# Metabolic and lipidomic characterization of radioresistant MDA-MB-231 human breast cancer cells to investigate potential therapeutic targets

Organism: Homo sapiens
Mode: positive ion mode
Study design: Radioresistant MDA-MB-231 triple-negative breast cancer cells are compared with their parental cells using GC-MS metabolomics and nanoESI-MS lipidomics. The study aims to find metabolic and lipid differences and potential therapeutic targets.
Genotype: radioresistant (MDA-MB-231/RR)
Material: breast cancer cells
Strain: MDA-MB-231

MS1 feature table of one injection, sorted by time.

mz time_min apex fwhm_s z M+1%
768.7 0.40 2.1e4 1 1 62
679.9 0.40 2.0e4 3 - -
576.7 0.40 3.3e4 12 - -
833.9 0.40 2.9e4 9 - -
584.5 0.40 2.7e4 4 - -
591.0 0.40 2.6e4 9 - -
921.2 0.40 2.3e4 2 - -
805.2 0.40 3.5e4 11 - -
1033.6 0.40 2.1e4 5 - -
818.2 0.40 4.0e4 10 - -
563.1 0.40 3.7e4 10 - -
799.0 0.40 3.3e4 8 - -
733.5 0.40 2.9e4 9 - -
685.0 0.40 2.8e4 4 - -
826.0 0.40 2.5e4 3 - -
808.8 0.40 2.4e4 3 - -
564.2 0.40 2.3e4 3 - -
896.7 0.40 2.1e4 5 - -
833.2 0.41 2.2e4 2 - -
766.3 0.41 2.1e4 4 - -
986.2 0.41 2.1e4 4 - -
640.8 0.41 2.0e4 15 - -
772.6 0.41 1.9e4 10 - -
775.2 0.41 2.8e4 4 - -
774.8 0.41 3.1e4 11 - -
684.2 0.41 2.5e4 3 - -
748.4 0.41 2.1e4 1 - -
819.6 0.41 3.4e4 1 - -
759.5 0.41 3.0e4 8 - -
614.9 0.41 2.6e4 8 - -
687.3 0.41 2.5e4 8 - -
606.6 0.41 2.3e4 7 - -
812.3 0.41 2.0e4 11 - -
750.2 0.41 2.0e4 3 - -
614.9 0.42 3.3e4 7 - -
895.6 0.42 2.9e4 8 - -
532.1 0.42 2.8e4 6 - -
718.5 0.42 1.9e4 6 - -
592.7 0.42 4.1e4 6 - -
746.6 0.42 2.8e4 7 - -
622.1 0.42 2.4e4 1 - -
1033.8 0.42 2.1e4 5 - -
784.3 0.42 3.2e4 5 - -
796.2 0.42 2.9e4 7 - -
624.8 0.42 2.9e4 12 - -
796.8 0.42 2.3e4 4 - -
776.0 0.42 2.2e4 10 - -
615.3 0.42 2.1e4 3 - -
625.8 0.42 2.1e4 7 - -
611.6 0.42 2.9e4 3 - -
817.8 0.43 3.4e4 10 - -
820.4 0.43 2.9e4 2 - -
596.0 0.43 2.7e4 1 - -
796.9 0.43 2.4e4 6 - -
1041.1 0.43 2.3e4 1 - -
594.3 0.43 3.9e4 10 - -
609.2 0.43 3.8e4 4 - -
532.2 0.43 3.2e4 8 - -
792.4 0.43 2.0e4 5 - -
1037.7 0.43 2.0e4 5 - -
768.4 0.43 2.9e4 4 - -
1168.5 0.43 2.1e4 3 - -
504.5 0.43 2.1e4 8 - -
784.5 0.43 2.8e4 6 - -
598.8 0.43 2.8e4 6 - -
795.2 0.43 2.1e4 11 - -
747.0 0.43 1.9e4 2 - -
758.6 0.43 3.6e4 15 - -
608.2 0.43 3.3e4 5 - -
832.3 0.43 2.5e4 5 - -
734.4 0.43 2.5e4 4 - -
626.9 0.44 2.9e4 8 - -
595.5 0.44 2.7e4 3 - -
616.8 0.44 2.0e4 9 1 56
813.4 0.44 2.0e4 9 - -
758.5 0.44 3.8e4 11 1 57
797.4 0.44 2.3e4 8 - -
733.1 0.44 2.1e4 2 - -
1033.9 0.44 2.0e4 2 - -
785.8 0.44 3.4e4 1 - -
782.5 0.44 3.1e4 13 1 71
1037.1 0.44 2.3e4 6 - -
768.3 0.44 2.1e4 3 - -
758.8 0.44 2.8e4 1 1 76
821.0 0.44 2.6e4 4 - -
834.8 0.44 2.5e4 8 - -
1034.4 0.44 2.2e4 5 - -
747.5 0.44 1.9e4 8 - -
626.6 0.44 2.6e4 3 - -
704.6 0.44 2.2e4 6 - -
796.4 0.44 2.1e4 4 - -
828.6 0.44 2.0e4 1 - -
685.1 0.44 2.0e4 8 - -
576.2 0.45 3.0e4 8 - -
586.0 0.45 2.9e4 6 - -
805.4 0.45 2.8e4 4 - -
706.5 0.45 2.2e4 8 - -
641.5 0.45 2.1e4 3 - -
748.5 0.45 2.1e4 6 - -
580.6 0.45 2.0e4 6 - -
